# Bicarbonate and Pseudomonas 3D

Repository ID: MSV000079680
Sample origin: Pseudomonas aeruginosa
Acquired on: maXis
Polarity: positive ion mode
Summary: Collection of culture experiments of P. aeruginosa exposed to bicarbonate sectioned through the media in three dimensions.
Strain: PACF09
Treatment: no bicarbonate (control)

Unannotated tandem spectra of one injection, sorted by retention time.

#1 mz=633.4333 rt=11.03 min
mass/charge;height
91.049;116
107.060;132
118.091;110
124.087;86
133.086;132
134.077;94
166.094;97
169.139;101
183.065;110
184.085;97
189.092;88
195.062;92
216.105;94
223.006;95
282.279;107
300.010;103
306.236;90
329.319;127
333.281;118
345.264;88
375.319;92
409.181;114
428.109;97
521.311;145
523.404;101
534.477;88
554.871;95
573.473;97
577.359;127
585.441;94
587.487;92
630.687;110
631.371;94
631.479;107
631.553;103
633.435;999

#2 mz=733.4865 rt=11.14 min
mass/charge;height
94.070;90
97.104;92
165.902;103
169.123;93
184.073;660
185.080;93
189.092;77
190.129;90
209.127;103
215.069;90
217.105;95
233.082;121
235.091;92
251.085;101
255.095;139
260.730;87
261.070;93
264.253;98
269.100;95
279.131;95
280.095;155
281.088;118
297.091;114
322.314;75
353.162;88
354.163;217
365.197;90
378.150;75
562.341;92
590.563;80
591.554;82
673.454;339
674.445;80
674.585;95
730.514;267
733.482;999

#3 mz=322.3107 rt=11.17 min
mass/charge;height
91.054;85
97.054;91
107.051;55
110.062;85
111.064;55
112.065;69
113.033;111
120.048;79
124.073;61
126.096;94
128.059;74
133.102;55
152.084;73
166.076;55
166.099;79
166.122;55
168.996;84
172.093;65
173.832;60
179.065;56
180.142;76
181.122;64
183.137;56
187.069;81
192.053;96
194.094;58
202.121;64
210.178;61
215.039;70
245.227;68
277.175;59
279.105;60
281.117;70
320.170;63
320.301;59
322.310;999

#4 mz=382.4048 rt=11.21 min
mass/charge;height
91.054;154
93.070;133
97.067;156
102.090;133
109.064;137
109.100;133
113.027;158
114.092;167
116.112;137
116.148;165
119.087;149
130.125;147
133.107;142
135.116;243
137.078;149
143.115;128
147.079;133
150.107;128
150.132;163
158.154;314
163.151;147
171.075;165
175.112;222
176.117;151
177.123;137
190.135;154
211.090;131
215.271;197
226.261;133
229.198;151
243.133;135
271.214;128
283.325;133
290.300;133
302.303;126
382.400;999

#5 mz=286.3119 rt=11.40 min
mass/charge;height
81.936;98
95.087;78
103.062;80
116.048;81
130.068;90
140.145;121
142.067;86
145.979;76
146.063;244
147.070;227
147.137;73
148.067;86
148.086;149
155.078;80
159.069;74
162.056;85
165.140;88
170.113;102
174.055;125
175.063;999
176.067;195
176.133;73
186.056;863
186.087;155
188.070;303
189.079;80
193.074;77
200.075;135
201.087;85
202.087;163
204.102;77
226.110;90
244.115;86
267.190;81
272.198;96
284.230;74

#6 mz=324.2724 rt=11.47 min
mass/charge;height
98.092;72
99.011;80
100.020;81
101.076;113
108.082;66
112.023;84
113.023;85
125.070;60
126.038;63
135.056;62
140.055;66
142.062;60
144.011;77
149.028;68
154.074;91
157.114;58
159.086;59
161.113;66
170.110;70
172.044;80
172.109;70
173.041;70
190.027;64
197.089;91
210.135;70
218.163;66
233.908;84
261.157;63
266.196;68
278.196;60
279.093;76
279.138;68
282.128;79
284.313;87
286.314;104
324.271;999

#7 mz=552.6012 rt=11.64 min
mass/charge;height
77.062;117
87.031;117
102.071;99
107.092;121
132.099;108
161.136;112
177.160;134
184.024;114
212.087;103
217.078;114
226.245;123
240.277;99
251.193;121
254.287;180
256.262;105
268.262;139
270.308;143
271.319;103
278.258;121
280.092;108
282.313;444
283.264;108
302.265;125
306.364;108
457.396;101
464.508;172
492.563;183
494.498;106
506.568;110
524.372;101
534.563;224
535.557;108
536.571;187
550.453;121
550.626;999
552.599;154

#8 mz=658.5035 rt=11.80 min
mass/charge;height
117.065;30
133.064;44
156.832;30
161.059;116
179.072;125
180.075;31
189.054;39
193.148;34
207.066;283
208.069;56
208.100;32
219.144;36
225.077;999
226.080;158
226.111;71
243.087;161
243.130;35
244.099;41
265.166;30
279.165;34
284.300;36
361.266;33
377.195;75
377.258;39
434.258;60
489.321;42
546.374;108
547.374;58
549.341;86
549.522;37
550.331;30
601.441;141
602.442;64
602.476;46
624.188;33
658.502;379

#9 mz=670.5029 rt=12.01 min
mass/charge;height
87.048;125
89.057;127
107.088;92
111.122;105
123.112;88
124.085;118
126.112;100
163.103;101
177.087;188
191.104;76
205.145;96
222.145;92
233.237;76
235.102;81
250.142;87
253.176;94
265.172;90
266.180;103
286.318;83
305.169;74
305.245;81
335.228;114
357.144;79
376.178;81
446.246;173
447.238;79
500.356;79
506.462;83
558.379;142
559.377;79
560.393;77
561.398;96
615.340;122
666.485;79
668.410;181
670.505;999

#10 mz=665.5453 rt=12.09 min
mass/charge;height
88.924;127
92.059;98
94.080;94
97.098;101
98.986;127
121.064;190
135.079;122
150.094;125
177.128;113
181.045;93
193.049;101
193.126;105
202.121;158
204.138;737
205.144;185
217.105;87
232.138;94
248.129;185
248.174;87
249.125;105
251.149;103
261.254;91
262.248;101
266.138;115
267.144;89
276.123;999
277.131;389
291.233;108
294.134;209
305.276;101
369.331;99
424.313;96
433.373;89
506.412;101
646.600;98
663.484;166

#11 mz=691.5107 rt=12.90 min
mass/charge;height
124.016;111
147.081;136
165.094;129
200.095;100
209.162;96
241.074;116
249.137;120
267.151;122
309.175;80
353.210;69
362.267;76
371.037;107
394.908;71
404.398;156
410.219;118
431.389;136
462.120;185
465.240;196
467.272;116
513.285;116
516.483;109
537.496;118
548.576;67
551.514;109
563.378;98
577.365;180
579.382;134
579.425;120
580.382;56
580.416;102
584.522;105
688.516;142
689.419;80
689.495;154
689.570;82
691.507;999

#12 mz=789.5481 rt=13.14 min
mass/charge;height
95.088;107
112.084;110
120.995;81
184.074;999
185.077;87
185.989;75
195.008;80
235.094;84
242.050;97
254.167;81
265.244;80
279.090;130
280.099;75
297.097;175
302.076;105
333.212;77
342.194;78
353.178;97
354.294;84
438.204;82
495.557;77
595.420;80
604.551;82
605.548;561
606.540;105
606.633;75
617.378;99
631.553;85
715.795;87
724.495;93
747.485;87
760.788;85
783.579;88
786.603;185
787.596;123
789.551;795

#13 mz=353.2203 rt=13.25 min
mass/charge;height
82.063;55
107.060;134
124.087;317
125.001;57
125.086;84
148.087;684
149.086;69
151.007;62
160.088;55
165.109;48
172.086;160
172.117;54
173.070;53
189.110;59
190.100;54
213.116;147
215.100;54
215.129;48
225.132;46
229.132;71
230.140;999
231.144;135
232.127;57
236.878;44
237.843;48
242.136;44
244.120;49
254.143;45
255.120;68
257.151;58
264.270;69
266.134;47
293.162;47
296.148;62
297.133;52
351.184;57
